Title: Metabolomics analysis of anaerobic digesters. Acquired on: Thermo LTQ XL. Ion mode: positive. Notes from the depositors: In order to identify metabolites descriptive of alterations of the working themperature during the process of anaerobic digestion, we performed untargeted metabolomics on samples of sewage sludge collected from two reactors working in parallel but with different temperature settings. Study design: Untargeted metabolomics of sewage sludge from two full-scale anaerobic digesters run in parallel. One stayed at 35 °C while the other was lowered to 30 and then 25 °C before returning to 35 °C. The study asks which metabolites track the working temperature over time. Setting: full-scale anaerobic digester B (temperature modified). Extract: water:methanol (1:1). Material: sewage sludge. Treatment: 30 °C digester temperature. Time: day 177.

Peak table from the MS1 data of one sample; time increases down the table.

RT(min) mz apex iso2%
12.15 286.123 2.7e4 -
12.15 479.276 2.4e4 -
12.15 451.646 1.9e4 -
12.15 611.171 1.8e4 -
12.15 146.093 1.3e4 -
12.15 382.949 1.1e4 -
12.15 414.322 9.0e3 -
12.17 96.921 5.4e4 -
12.17 451.150 3.2e4 -
12.17 276.901 1.0e4 -
12.18 593.200 1.8e5 -
12.18 81.987 6.0e4 -
12.18 165.109 5.2e4 -
12.18 471.352 1.9e4 -
12.18 178.924 1.3e4 -
12.20 186.998 1.8e4 -
12.23 450.648 7.9e4 -
12.23 595.196 3.1e4 -
12.23 204.967 1.8e4 -
12.23 286.128 1.3e4 -
12.23 203.972 1.0e4 -
12.24 286.120 4.4e4 -
12.24 138.938 3.6e4 -
12.24 386.072 2.1e4 -
12.24 114.091 1.8e4 -
12.24 459.136 1.6e4 -
12.24 567.328 1.4e4 -
12.24 146.093 1.4e4 -
12.24 101.071 1.3e4 -
12.24 362.025 1.2e4 -
12.26 286.107 4.9e4 -
12.26 212.086 3.7e4 -
12.26 308.087 2.7e4 -
12.26 289.113 1.8e4 -
12.29 325.072 1.1e5 -
12.29 165.109 6.2e4 -
12.29 594.202 4.1e4 -
12.29 82.026 2.3e4 -
12.29 217.104 9.8e3 -
12.30 90.091 1.5e4 -
12.30 256.973 1.0e4 -
12.31 414.321 8.8e3 -
12.33 609.175 6.3e4 -
12.33 593.702 1.8e4 -
12.33 370.294 8.7e3 -
12.34 268.103 3.7e4 -
12.34 260.927 1.1e4 -
12.36 601.188 2.2e4 -
12.36 382.028 2.1e4 -
12.36 277.061 1.1e4 -
12.37 286.097 1.6e4 -
12.37 164.103 1.2e4 -
12.39 136.940 2.8e5 -
12.39 458.635 4.5e4 -
12.39 345.170 3.6e4 -
12.39 697.522 2.3e4 -
12.39 375.250 1.2e4 -
12.39 163.132 8.7e3 -
12.40 594.204 4.0e4 -
12.40 402.046 1.5e4 -
12.40 114.091 1.5e4 -
12.40 148.060 1.3e4 -
12.40 308.078 1.2e4 -
12.40 151.096 1.1e4 -
12.42 240.015 8.5e3 -
12.43 326.066 8.5e4 -
12.43 286.103 2.1e4 -
12.43 59.061 1.5e4 -
12.45 344.166 3.1e5 -
12.45 136.940 2.8e5 -
12.45 165.109 8.2e4 -
12.45 346.162 2.2e4 -
12.45 82.945 9.5e3 -
12.45 502.373 8.9e3 -
12.45 331.080 8.2e3 -
12.46 286.108 4.6e4 -
12.48 384.025 1.1e4 -
12.48 114.892 8.8e3 -
12.49 106.971 9.2e3 -
12.51 64.017 2.6e4 -
12.51 98.918 2.2e4 -
12.51 286.096 1.1e4 -
12.51 338.967 1.1e4 -
12.52 101.070 3.4e4 -
12.52 459.633 1.8e4 -
12.52 320.094 1.5e4 -
12.52 325.049 1.3e4 -
12.52 122.945 1.2e4 -
12.52 64.008 9.8e3 -
12.55 286.122 3.1e4 -
12.57 286.254 9.0e3 -
12.58 214.083 1.4e4 -
12.58 117.113 8.0e3 -
12.59 81.987 5.0e4 -
12.59 308.089 1.9e4 -
12.59 260.044 1.8e4 -
12.61 104.107 1.1e5 -
12.61 165.109 8.7e4 -
12.61 219.097 2.1e4 -
12.62 507.327 2.9e4 -
12.62 289.112 1.9e4 -
12.64 286.099 1.6e4 -
12.64 345.165 1.3e4 -
12.64 217.104 1.2e4 -
12.64 277.061 8.0e3 -
12.64 55.806 7.7e3 -
12.65 170.128 3.6e4 -
12.65 166.113 8.5e3 -
12.67 326.066 5.9e4 -
12.67 82.026 1.7e4 -
12.67 406.072 1.4e4 -
12.67 567.327 1.3e4 -
12.67 391.283 1.0e4 -
12.67 452.148 8.9e3 -
12.67 285.973 8.8e3 -
12.68 204.141 2.6e4 -
12.68 269.101 1.7e4 -
12.68 193.142 7.8e3 -
12.73 449.216 3.9e4 -
12.73 459.137 1.5e4 -
12.73 258.109 1.3e4 -
12.73 286.044 8.4e3 -
12.74 165.109 1.0e5 -
12.74 286.106 5.6e4 -
12.76 288.117 2.8e4 -
12.76 286.096 1.2e4 -
12.76 199.180 8.9e3 -
12.77 375.250 1.0e4 -
12.77 158.985 1.0e4 -
12.77 151.096 1.0e4 -
12.77 267.171 9.5e3 -
12.79 325.072 9.8e4 -
12.79 118.086 2.8e4 -
12.79 288.202 2.4e4 -
12.79 464.305 1.1e4 -
12.80 326.067 6.5e4 -
12.80 96.921 3.0e4 -
12.80 114.091 1.7e4 -
12.80 324.076 1.5e4 -
12.80 205.081 1.2e4 -
12.82 286.108 4.8e4 -
12.82 164.106 4.3e4 -
12.82 207.159 9.7e3 -
12.85 242.087 1.7e4 -
12.85 117.113 8.2e3 -
12.85 122.945 8.1e3 -
12.85 436.254 7.6e3 -
12.86 122.964 1.7e4 -
12.88 178.125 6.0e4 -
12.88 81.987 5.9e4 -
12.88 268.097 4.3e4 -
12.88 176.139 2.8e4 -
12.88 112.895 2.2e4 -
12.88 398.000 1.5e4 -
12.88 217.104 1.2e4 -
12.88 166.113 1.1e4 -
12.88 258.109 1.0e4 -
12.88 391.224 7.6e3 -
12.89 82.945 9.2e3 -
12.91 222.151 1.9e4 -
12.92 124.095 1.6e4 -
12.94 164.116 1.8e4 -
12.94 193.141 7.7e3 -
12.95 360.958 1.2e4 -
12.95 420.279 1.2e4 -
12.95 131.162 1.0e4 -
12.95 261.130 9.8e3 -
12.96 364.091 3.8e4 -
12.96 286.090 9.0e3 -
12.96 105.995 8.7e3 -
12.98 74.096 1.1e5 -
12.98 146.094 1.6e4 -
12.99 325.072 8.3e4 -
12.99 201.026 2.5e4 -
12.99 80.993 1.4e4 -
12.99 199.180 8.2e3 -
13.01 164.102 2.0e4 -
13.01 286.127 1.9e4 -
13.01 60.045 1.6e4 -
13.01 286.098 1.2e4 -
13.01 144.981 8.9e3 -
13.04 207.159 8.4e3 -
13.05 390.099 1.1e4 -
13.05 76.075 8.0e3 -
13.07 123.091 2.6e5 -
13.07 268.103 2.5e4 -
13.08 164.098 1.1e4 -
13.08 163.132 1.0e4 -
13.10 435.252 1.1e4 -
13.10 594.202 9.8e3 -
13.11 382.028 1.7e4 -
13.11 96.922 1.6e4 -
13.11 286.129 1.4e4 -
13.11 151.096 1.3e4 -
13.11 269.101 1.0e4 -
13.11 215.125 8.4e3 -
13.13 326.067 4.8e4 -
13.13 81.044 1.2e4 -
13.13 267.171 1.1e4 -
13.13 310.099 9.3e3 -
